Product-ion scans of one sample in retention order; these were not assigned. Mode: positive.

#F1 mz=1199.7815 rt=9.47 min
LARGE, above 50% of base peak: [1199.778]
SMALL, below 15%: [1197.767 / 556.862 / 732.383 / 311.931 / 226.954 / 430.903 / 690.507]

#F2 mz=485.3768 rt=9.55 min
LARGE, above 50% of base peak: [485.376]
MEDIUM, 15-50%: [483.354]
SMALL, below 15%: [483.314 / 226.944 / 184.885 / 176.980 / 189.079 / 231.208 / 436.405 / 445.346 / 324.354 / 482.365 / 283.240]

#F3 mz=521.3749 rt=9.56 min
LARGE, above 50% of base peak: [521.378 / 483.362]
MEDIUM, 15-50%: [519.369 / 481.344 / 475.379 / 184.887 / 519.429 / 226.953 / 519.322 / 200.946 / 501.374 / 474.377]
SMALL, below 15%: [216.928 / 484.380 / 476.396 / 518.392 / 477.422 / 242.916 / 227.172 / 479.397 / 271.188 / 445.334]

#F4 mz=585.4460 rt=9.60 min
LARGE, above 50% of base peak: [585.446]
SMALL, below 15%: [529.383 / 226.952 / 158.964 / 547.394 / 583.399 / 543.360 / 216.924 / 545.379 / 176.062 / 501.409 / 530.387 / 583.473 / 333.158 / 547.366 / 244.981 / 529.325 / 582.485 / 175.069 / 329.267 / 175.029 / 179.029 / 546.371 / 305.257 / 545.259 / 202.911 / 517.355 / 257.156]

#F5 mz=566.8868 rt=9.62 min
LARGE, above 50% of base peak: [226.953 / 158.964]
MEDIUM, 15-50%: [523.392 / 525.412 / 524.395]
SMALL, below 15%: [526.429 / 541.406 / 227.960 / 524.365 / 527.405 / 564.422 / 523.322 / 226.899 / 294.929 / 565.382 / 543.425 / 487.388 / 169.993 / 564.352 / 563.402 / 563.552 / 563.506 / 488.379 / 533.322 / 525.330 / 312.323 / 542.414 / 526.340]

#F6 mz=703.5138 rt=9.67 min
LARGE, above 50% of base peak: [226.951]
MEDIUM, 15-50%: [158.965]
SMALL, below 15%: [701.554 / 362.926 / 226.909 / 591.392 / 294.939 / 479.272 / 701.477 / 592.390 / 227.953 / 162.047 / 430.922 / 362.891 / 646.369 / 574.458 / 601.473 / 120.004 / 190.109 / 570.571 / 419.321 / 489.382 / 477.323 / 349.132]

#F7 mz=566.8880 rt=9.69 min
LARGE, above 50% of base peak: [226.950 / 158.965]
MEDIUM, 15-50%: [525.410 / 523.387 / 526.409 / 524.402]
SMALL, below 15%: [527.423 / 228.961 / 528.432 / 563.430 / 525.228 / 564.425 / 227.958 / 564.514 / 391.209 / 392.204 / 563.390 / 227.025 / 312.332 / 209.031 / 497.373 / 565.332 / 550.392 / 529.416 / 563.507 / 525.286 / 526.351 / 490.428]

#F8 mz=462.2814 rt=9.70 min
LARGE, above 50% of base peak: [167.995 / 462.287]
MEDIUM, 15-50%: [158.966]
SMALL, below 15%: [169.990 / 166.986 / 168.992 / 459.353 / 226.959 / 123.120 / 112.119 / 167.949 / 460.368 / 149.140 / 187.031 / 259.128 / 256.908]

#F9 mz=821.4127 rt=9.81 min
LARGE, above 50% of base peak: [685.436]
MEDIUM, 15-50%: [686.441]
SMALL, below 15%: [687.443 / 685.292 / 226.951 / 726.473 / 688.447]

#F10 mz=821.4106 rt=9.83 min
LARGE, above 50% of base peak: [685.436]
MEDIUM, 15-50%: [686.442]
SMALL, below 15%: [687.435 / 685.318 / 226.948 / 158.152 / 726.464 / 688.441 / 216.926 / 158.965 / 685.246 / 686.251 / 727.422]

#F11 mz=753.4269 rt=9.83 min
LARGE, above 50% of base peak: [685.434]
MEDIUM, 15-50%: [686.436]
SMALL, below 15%: [687.449 / 226.951 / 687.401 / 216.920 / 726.508 / 685.251 / 158.967 / 686.302 / 243.932 / 552.271 / 687.350 / 200.945 / 726.438 / 552.358 / 663.419 / 416.848 / 688.434 / 527.513 / 559.527 / 479.116 / 621.474 / 549.496 / 600.451]

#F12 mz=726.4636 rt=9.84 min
LARGE, above 50% of base peak: [685.434]
MEDIUM, 15-50%: [686.438]
SMALL, below 15%: [687.440]

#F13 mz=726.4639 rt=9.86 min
LARGE, above 50% of base peak: [685.433]
MEDIUM, 15-50%: [686.437]
SMALL, below 15%: [687.439]

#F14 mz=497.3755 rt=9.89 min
LARGE, above 50% of base peak: [158.964 / 226.953]
MEDIUM, 15-50%: [497.374]
SMALL, below 15%: [495.373 / 495.558 / 110.939 / 108.975 / 158.934 / 459.329 / 184.982 / 453.258]

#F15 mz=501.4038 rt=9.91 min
LARGE, above 50% of base peak: [158.963]
MEDIUM, 15-50%: [226.950 / 499.386]
SMALL, below 15%: [162.045 / 176.056 / 177.054 / 498.367 / 135.127 / 109.093 / 228.243 / 130.993 / 230.003 / 149.118 / 272.997]

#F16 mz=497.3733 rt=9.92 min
LARGE, above 50% of base peak: [158.966 / 226.949 / 497.373]
SMALL, below 15%: [495.356 / 495.192 / 227.955 / 123.123 / 494.570 / 494.442 / 226.891 / 494.531 / 190.033 / 259.177 / 350.318 / 457.291]

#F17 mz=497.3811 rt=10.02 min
LARGE, above 50% of base peak: [158.964 / 226.950]
SMALL, below 15%: [159.973 / 495.551 / 494.565 / 495.349 / 175.144 / 132.979]

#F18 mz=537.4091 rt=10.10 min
LARGE, above 50% of base peak: [537.412]
MEDIUM, 15-50%: [200.955 / 535.399 / 497.382 / 499.393 / 498.380 / 282.278]
SMALL, below 15%: [285.010 / 534.374 / 135.003 / 200.908 / 492.425 / 311.292 / 490.341 / 500.399 / 305.229 / 495.348 / 535.499 / 521.362 / 256.264 / 333.022 / 349.269 / 498.328 / 213.980 / 495.470 / 269.857 / 496.387 / 499.276]

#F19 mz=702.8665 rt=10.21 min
LARGE, above 50% of base peak: [226.954]
MEDIUM, 15-50%: [158.964]
SMALL, below 15%: [362.914 / 635.518 / 294.938 / 200.959 / 700.509 / 636.537 / 430.909 / 147.086 / 237.109 / 700.588 / 292.959 / 700.673 / 164.932 / 326.900 / 617.464 / 699.536 / 480.037 / 100.112 / 162.036 / 561.880 / 167.102 / 135.008 / 437.151]

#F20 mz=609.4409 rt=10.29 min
LARGE, above 50% of base peak: [200.950]
MEDIUM, 15-50%: [270.980 / 135.004 / 226.956 / 336.927 / 565.435]
SMALL, below 15%: [566.455 / 567.438 / 607.471 / 567.468 / 566.407 / 571.396 / 607.381 / 158.961 / 607.338 / 236.237 / 241.110 / 341.180 / 134.016 / 404.889 / 569.486 / 606.492 / 606.576 / 523.239 / 298.021 / 569.447 / 421.336 / 201.968]

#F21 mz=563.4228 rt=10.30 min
LARGE, above 50% of base peak: [226.950 / 158.964]
MEDIUM, 15-50%: [525.415 / 523.388 / 524.393]
SMALL, below 15%: [561.382 / 560.473 / 526.424 / 561.464 / 521.362 / 519.431 / 525.259 / 561.524 / 560.513 / 524.344 / 560.366 / 304.258 / 515.405 / 561.268 / 249.222 / 119.081 / 194.105 / 226.891 / 168.989 / 200.948]

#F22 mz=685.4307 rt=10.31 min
LARGE, above 50% of base peak: [685.433]
SMALL, below 15%: [226.946 / 682.596 / 206.010 / 216.923 / 496.435 / 379.152 / 158.960 / 135.005 / 207.999 / 497.439 / 217.042 / 550.371 / 683.607 / 167.970 / 663.517 / 551.432 / 617.510 / 683.648 / 158.932 / 277.890 / 205.084 / 157.140 / 490.279 / 505.336]

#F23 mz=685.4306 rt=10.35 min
LARGE, above 50% of base peak: [685.432]
SMALL, below 15%: [617.492 / 226.944 / 682.546 / 200.952 / 216.925 / 683.572 / 359.054 / 218.913 / 681.573 / 618.504 / 683.521 / 615.465 / 122.986 / 682.402 / 341.328 / 562.364 / 111.118]

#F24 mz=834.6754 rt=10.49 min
LARGE, above 50% of base peak: [226.949 / 834.675]
MEDIUM, 15-50%: [158.967 / 362.927 / 430.898 / 832.653]
SMALL, below 15%: [832.584 / 216.923 / 294.929 / 226.894 / 270.970 / 146.980 / 184.084 / 184.057 / 555.419 / 192.927 / 515.376 / 298.914 / 227.958 / 504.956 / 361.268]

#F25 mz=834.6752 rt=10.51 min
LARGE, above 50% of base peak: [226.950 / 834.676]
MEDIUM, 15-50%: [158.960 / 362.925 / 832.680 / 294.942 / 430.917]
SMALL, below 15%: [832.627 / 216.925 / 776.599 / 200.947 / 134.995 / 336.924 / 135.013 / 498.895 / 156.142 / 288.998]

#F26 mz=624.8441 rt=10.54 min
LARGE, above 50% of base peak: [622.029]
MEDIUM, 15-50%: [226.952 / 216.922]
SMALL, below 15%: [539.996 / 558.019 / 623.001 / 621.931 / 477.984 / 158.964 / 455.974 / 541.452 / 541.000 / 621.564 / 331.946 / 587.437 / 286.983 / 477.955 / 585.388 / 413.972 / 270.992 / 251.080 / 281.005 / 580.451 / 622.938 / 349.950 / 581.404 / 141.993 / 475.998]

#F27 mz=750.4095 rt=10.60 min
LARGE, above 50% of base peak: [709.376 / 711.377]
MEDIUM, 15-50%: [710.380 / 616.561]
SMALL, below 15%: [216.917 / 750.413 / 226.947 / 712.409 / 709.216 / 712.377 / 616.513 / 135.001 / 270.949 / 158.963 / 709.141 / 617.577 / 341.036 / 710.279 / 747.499 / 409.328 / 270.997 / 342.867 / 447.910 / 712.287 / 162.040 / 711.239 / 613.659 / 695.338]

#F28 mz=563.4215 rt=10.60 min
LARGE, above 50% of base peak: [226.948 / 158.964]
MEDIUM, 15-50%: [561.405 / 563.419]
SMALL, below 15%: [523.395 / 282.269 / 310.296 / 561.521 / 525.393 / 522.382 / 222.972 / 248.109 / 158.934 / 524.395 / 291.056 / 162.042 / 282.233 / 263.156]

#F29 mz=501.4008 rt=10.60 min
LARGE, above 50% of base peak: [158.964 / 226.956]
MEDIUM, 15-50%: [158.936 / 501.396]
SMALL, below 15%: [167.986 / 499.355 / 159.964 / 226.915 / 160.965]

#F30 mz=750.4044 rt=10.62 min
LARGE, above 50% of base peak: [709.381 / 710.389 / 711.379]
MEDIUM, 15-50%: [616.565 / 712.388 / 226.949 / 270.977 / 216.926]
SMALL, below 15%: [617.568 / 709.175 / 748.553 / 746.714 / 158.963 / 615.449 / 710.234 / 653.293 / 158.943 / 693.347 / 711.135 / 616.407 / 269.999 / 413.014 / 268.940]

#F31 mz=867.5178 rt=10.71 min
LARGE, above 50% of base peak: [226.951 / 158.964]
MEDIUM, 15-50%: [663.561]
SMALL, below 15%: [664.552 / 158.926 / 294.936 / 362.936 / 311.924 / 226.881 / 392.874 / 665.552 / 324.877 / 367.145]

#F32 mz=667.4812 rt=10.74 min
LARGE, above 50% of base peak: [226.949]
MEDIUM, 15-50%: [158.966 / 664.530 / 667.477]
SMALL, below 15%: [664.570 / 665.581 / 665.544 / 665.493 / 665.410 / 260.955 / 294.921 / 362.929 / 627.451 / 200.945 / 362.883 / 227.967 / 363.852 / 625.431 / 324.886 / 298.042 / 260.904 / 309.142 / 601.523 / 226.870]

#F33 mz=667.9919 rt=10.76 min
LARGE, above 50% of base peak: [226.953]
MEDIUM, 15-50%: [158.962]
SMALL, below 15%: [667.988 / 200.959 / 159.969 / 665.414 / 665.533 / 135.001 / 664.541 / 294.939 / 336.921 / 362.922 / 324.896 / 622.518 / 626.420 / 666.183 / 332.894 / 394.861 / 256.962 / 326.904 / 226.890 / 258.961 / 109.100 / 627.474 / 666.433 / 392.883 / 115.962 / 130.160]

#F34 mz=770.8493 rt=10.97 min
LARGE, above 50% of base peak: [226.950]
MEDIUM, 15-50%: [158.965]
SMALL, below 15%: [362.922 / 294.924 / 227.954 / 430.910 / 200.941 / 767.567 / 727.485]

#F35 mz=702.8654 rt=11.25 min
LARGE, above 50% of base peak: [226.951]
MEDIUM, 15-50%: [158.964]
SMALL, below 15%: [362.930 / 227.957 / 294.933 / 226.873 / 430.921 / 160.034]

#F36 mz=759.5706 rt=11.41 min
LARGE, above 50% of base peak: [691.585 / 692.589]
MEDIUM, 15-50%: [693.595]
SMALL, below 15%: [226.951 / 158.963 / 294.938 / 692.471 / 691.405 / 200.940 / 250.150 / 580.754 / 175.934 / 283.981 / 421.196 / 151.075]

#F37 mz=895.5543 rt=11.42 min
LARGE, above 50% of base peak: [158.964 / 226.951]
MEDIUM, 15-50%: [691.593]
SMALL, below 15%: [270.977 / 829.717 / 296.008 / 227.950 / 395.148 / 758.614 / 227.915 / 285.107 / 202.060 / 552.935 / 176.969 / 294.945 / 176.070 / 362.921 / 393.145]

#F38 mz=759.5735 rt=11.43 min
LARGE, above 50% of base peak: [691.585]
MEDIUM, 15-50%: [692.582 / 693.587]
SMALL, below 15%: [226.949 / 200.954 / 216.915 / 757.534 / 693.476 / 755.715 / 691.288 / 352.955 / 757.689]

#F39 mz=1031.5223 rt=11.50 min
LARGE, above 50% of base peak: [226.952]
MEDIUM, 15-50%: [158.964 / 294.936]
SMALL, below 15%: [362.924 / 430.922 / 227.949 / 379.038 / 226.906 / 662.883 / 400.969 / 530.818]

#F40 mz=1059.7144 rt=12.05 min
LARGE, above 50% of base peak: [226.951 / 158.966]
SMALL, below 15%: [226.914 / 227.957 / 855.737 / 430.902 / 310.984 / 856.787 / 159.973 / 216.918 / 716.928 / 243.928 / 181.087 / 447.812]

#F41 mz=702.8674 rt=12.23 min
LARGE, above 50% of base peak: [226.952]
MEDIUM, 15-50%: [158.965]
SMALL, below 15%: [362.924 / 294.940 / 430.922 / 227.953]

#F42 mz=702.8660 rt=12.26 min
LARGE, above 50% of base peak: [226.952]
MEDIUM, 15-50%: [158.965]
SMALL, below 15%: [362.925 / 430.913 / 294.942 / 227.956]

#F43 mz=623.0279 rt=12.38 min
LARGE, above 50% of base peak: [540.007 / 623.026]
MEDIUM, 15-50%: [477.987 / 558.020 / 393.971 / 475.992 / 455.984]
SMALL, below 15%: [541.002 / 413.971 / 331.947 / 415.966 / 351.959 / 475.954 / 269.930 / 478.987 / 353.953 / 289.945 / 416.954 / 266.923 / 457.985 / 395.965 / 291.936 / 333.953 / 245.931 / 414.963 / 287.947 / 349.958 / 309.952]

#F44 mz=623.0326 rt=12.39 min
LARGE, above 50% of base peak: [540.005 / 623.031]
MEDIUM, 15-50%: [477.989 / 558.017 / 475.990 / 393.971 / 455.986 / 415.969]
SMALL, below 15%: [413.980 / 557.981 / 331.949 / 541.011 / 351.964 / 457.987 / 292.923 / 416.961 / 395.968 / 373.961 / 289.932 / 329.946 / 309.946 / 391.962 / 291.936 / 269.936 / 353.948 / 478.993 / 290.923 / 414.954]

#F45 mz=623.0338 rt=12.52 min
LARGE, above 50% of base peak: [540.007 / 623.034]
MEDIUM, 15-50%: [477.990 / 558.019 / 475.988 / 393.969 / 455.989]
SMALL, below 15%: [413.979 / 415.973 / 331.954 / 541.012 / 351.959 / 289.946 / 287.943 / 269.936 / 353.954 / 373.956 / 291.936 / 290.930 / 457.980 / 478.989 / 333.951 / 416.966 / 245.938 / 476.988 / 395.955 / 311.952 / 411.990]

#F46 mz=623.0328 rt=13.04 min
LARGE, above 50% of base peak: [540.005 / 623.032]
MEDIUM, 15-50%: [477.990 / 558.018 / 393.970 / 475.991 / 455.988 / 413.979 / 415.971]
SMALL, below 15%: [331.955 / 541.007 / 351.962 / 457.983 / 291.939 / 287.947 / 289.944 / 353.952 / 559.019 / 373.963 / 333.950 / 290.925 / 329.959 / 204.975 / 311.949 / 478.993 / 395.964 / 269.939 / 411.983]

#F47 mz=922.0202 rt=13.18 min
LARGE, above 50% of base peak: [922.011]
SMALL, below 15%: [693.877 / 554.252 / 274.909]

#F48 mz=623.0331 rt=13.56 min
LARGE, above 50% of base peak: [540.005 / 623.032]
MEDIUM, 15-50%: [477.988 / 558.017 / 393.972 / 475.994 / 455.986]
SMALL, below 15%: [415.969 / 541.008 / 413.977 / 331.953 / 351.960 / 457.978 / 289.940 / 287.945 / 478.984 / 373.966 / 125.992 / 291.936 / 204.974 / 559.023 / 353.953 / 290.927 / 416.956 / 269.938 / 311.950 / 245.936 / 329.965]

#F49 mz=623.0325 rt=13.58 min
LARGE, above 50% of base peak: [540.007 / 623.032]
MEDIUM, 15-50%: [477.990 / 558.017 / 475.994 / 393.971 / 455.987]
SMALL, below 15%: [413.978 / 415.971 / 331.952 / 541.014 / 351.962 / 457.980 / 289.940 / 287.951 / 373.967 / 333.944 / 478.983 / 353.957 / 395.966 / 391.978 / 290.927 / 559.018 / 125.991 / 269.936 / 352.945 / 245.937 / 329.957]

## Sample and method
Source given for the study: animalia
Instrument: maXis
Preparation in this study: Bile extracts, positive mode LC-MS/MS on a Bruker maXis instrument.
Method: positive mode LC-MS/MS, maXis
Material: bile
Study: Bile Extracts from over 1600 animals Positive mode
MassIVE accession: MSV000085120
